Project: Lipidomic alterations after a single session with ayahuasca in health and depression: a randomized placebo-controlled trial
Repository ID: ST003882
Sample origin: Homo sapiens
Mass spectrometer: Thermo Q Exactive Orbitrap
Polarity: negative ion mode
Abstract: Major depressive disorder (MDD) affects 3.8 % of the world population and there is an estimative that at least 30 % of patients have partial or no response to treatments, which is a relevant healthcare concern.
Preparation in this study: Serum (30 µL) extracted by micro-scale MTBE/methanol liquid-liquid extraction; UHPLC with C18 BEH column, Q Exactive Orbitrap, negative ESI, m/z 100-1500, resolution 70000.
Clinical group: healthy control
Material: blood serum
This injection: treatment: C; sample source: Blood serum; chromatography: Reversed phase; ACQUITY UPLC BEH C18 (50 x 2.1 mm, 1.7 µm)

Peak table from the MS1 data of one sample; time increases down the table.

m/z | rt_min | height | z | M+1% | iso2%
405.2690 | 9.94 | 8.8e4 | - | - | -
137.0274 | 9.96 | 3.8e5 | - | - | -
141.0113 | 9.96 | 2.5e5 | - | - | -
827.5635 | 9.96 | 1.7e5 | - | - | -
375.2028 | 9.96 | 1.6e5 | - | - | -
255.1239 | 9.96 | 1.5e5 | - | - | -
144.1111 | 9.97 | 2.0e5 | - | - | -
593.3187 | 9.97 | 1.5e5 | - | - | -
843.6600 | 9.97 | 1.3e5 | - | - | -
453.3950 | 9.97 | 1.1e5 | - | - | -
285.2073 | 9.98 | 1.8e5 | - | - | -
826.5613 | 9.99 | 2.3e5 | - | - | -
122.0329 | 9.99 | 1.2e5 | - | - | -
463.3283 | 9.99 | 1.2e5 | - | - | -
653.5840 | 10.00 | 2.8e5 | - | - | -
331.1765 | 10.00 | 1.4e5 | - | - | -
512.3280 | 10.00 | 1.4e5 | - | - | -
245.9972 | 10.00 | 1.4e5 | - | - | -
644.5584 | 10.02 | 2.9e5 | - | - | -
669.6063 | 10.02 | 2.7e5 | - | - | -
437.2766 | 10.02 | 1.8e5 | - | - | -
303.1816 | 10.02 | 1.4e5 | - | - | -
301.1296 | 10.02 | 1.2e5 | - | - | -
359.0842 | 10.02 | 9.5e4 | - | - | -
383.2806 | 10.02 | 8.8e4 | - | - | -
645.5527 | 10.03 | 2.6e5 | - | - | -
923.5832 | 10.03 | 2.1e5 | - | - | -
178.1238 | 10.03 | 1.6e5 | - | - | -
227.0926 | 10.03 | 1.5e5 | - | - | -
169.0169 | 10.03 | 1.4e5 | - | - | -
245.1032 | 10.03 | 1.4e5 | - | - | -
113.0609 | 10.03 | 1.3e5 | - | - | -
173.1182 | 10.03 | 1.1e5 | - | - | -
137.0274 | 10.04 | 3.9e5 | - | - | -
509.3165 | 10.04 | 1.5e5 | - | - | -
453.2985 | 10.04 | 1.5e5 | - | - | -
217.0171 | 10.04 | 1.5e5 | - | - | -
359.2079 | 10.04 | 1.4e5 | - | - | -
226.1450 | 10.04 | 1.4e5 | - | - | -
325.3114 | 10.04 | 1.3e5 | - | - | -
239.0956 | 10.04 | 1.3e5 | - | - | -
866.5916 | 10.05 | 3.9e5 | 1 | 75 | -
562.2890 | 10.05 | 2.0e5 | - | - | -
375.2939 | 10.05 | 1.5e5 | - | - | -
336.9519 | 10.05 | 1.4e5 | - | - | -
651.2473 | 10.05 | 1.2e5 | - | - | -
531.2846 | 10.06 | 1.6e5 | - | - | -
375.8945 | 10.06 | 1.3e5 | - | - | -
279.9180 | 10.07 | 3.1e5 | - | - | -
465.0405 | 10.09 | 1.1e5 | - | - | -
585.3308 | 10.10 | 3.7e5 | - | - | -
409.4052 | 10.10 | 3.3e5 | - | - | -
162.0196 | 10.10 | 1.6e5 | - | - | -
343.1762 | 10.10 | 1.5e5 | - | - | -
447.3337 | 10.11 | 3.8e5 | - | - | -
168.0197 | 10.11 | 2.2e5 | - | - | -
224.9930 | 10.11 | 1.8e5 | - | - | -
209.9689 | 10.11 | 1.7e5 | - | - | -
173.0819 | 10.11 | 1.6e5 | - | - | -
459.3277 | 10.11 | 1.4e5 | - | - | -
155.1077 | 10.11 | 1.2e5 | - | - | -
241.1810 | 10.11 | 1.0e5 | - | - | -
317.1968 | 10.11 | 1.0e5 | - | - | -
671.2962 | 10.12 | 3.4e5 | - | - | -
640.2666 | 10.12 | 2.5e5 | - | - | -
621.5827 | 10.12 | 2.2e5 | - | - | -
227.1655 | 10.12 | 1.5e5 | - | - | -
172.1425 | 10.14 | 2.3e5 | - | - | -
354.0140 | 10.14 | 2.1e5 | - | - | -
259.1190 | 10.14 | 1.8e5 | - | - | -
377.0039 | 10.14 | 1.7e5 | - | - | -
391.3161 | 10.14 | 1.5e5 | - | - | -
461.2403 | 10.14 | 1.4e5 | - | - | -
124.8479 | 10.14 | 1.0e5 | - | - | -
137.0274 | 10.15 | 4.2e5 | - | - | -
828.2825 | 10.15 | 2.6e5 | - | - | -
713.3021 | 10.15 | 1.8e5 | - | - | -
854.5923 | 10.15 | 1.7e5 | - | - | -
132.8679 | 10.15 | 1.7e5 | - | - | -
473.2817 | 10.15 | 1.4e5 | - | - | -
239.1289 | 10.15 | 1.4e5 | - | - | -
646.3303 | 10.15 | 1.2e5 | - | - | -
767.2861 | 10.16 | 2.3e5 | - | - | -
173.0456 | 10.16 | 1.9e5 | - | - | -
300.2627 | 10.16 | 1.9e5 | - | - | -
665.5835 | 10.16 | 1.8e5 | - | - | -
412.9811 | 10.16 | 1.7e5 | - | - | -
301.1659 | 10.17 | 1.6e5 | - | - | -
182.9886 | 10.17 | 1.4e5 | - | - | -
359.1714 | 10.18 | 2.3e5 | - | - | -
431.0301 | 10.18 | 2.2e5 | - | - | -
644.3579 | 10.18 | 1.9e5 | - | - | -
561.3260 | 10.20 | 3.2e5 | - | - | -
345.1556 | 10.20 | 1.5e5 | - | - | -
403.1973 | 10.21 | 2.0e5 | - | - | -
217.0881 | 10.21 | 1.8e5 | - | - | -
330.9474 | 10.21 | 1.5e5 | - | - | -
305.1607 | 10.21 | 1.4e5 | - | - | -
201.0770 | 10.21 | 1.3e5 | - | - | -
510.3558 | 10.22 | 3.9e5 | - | - | -
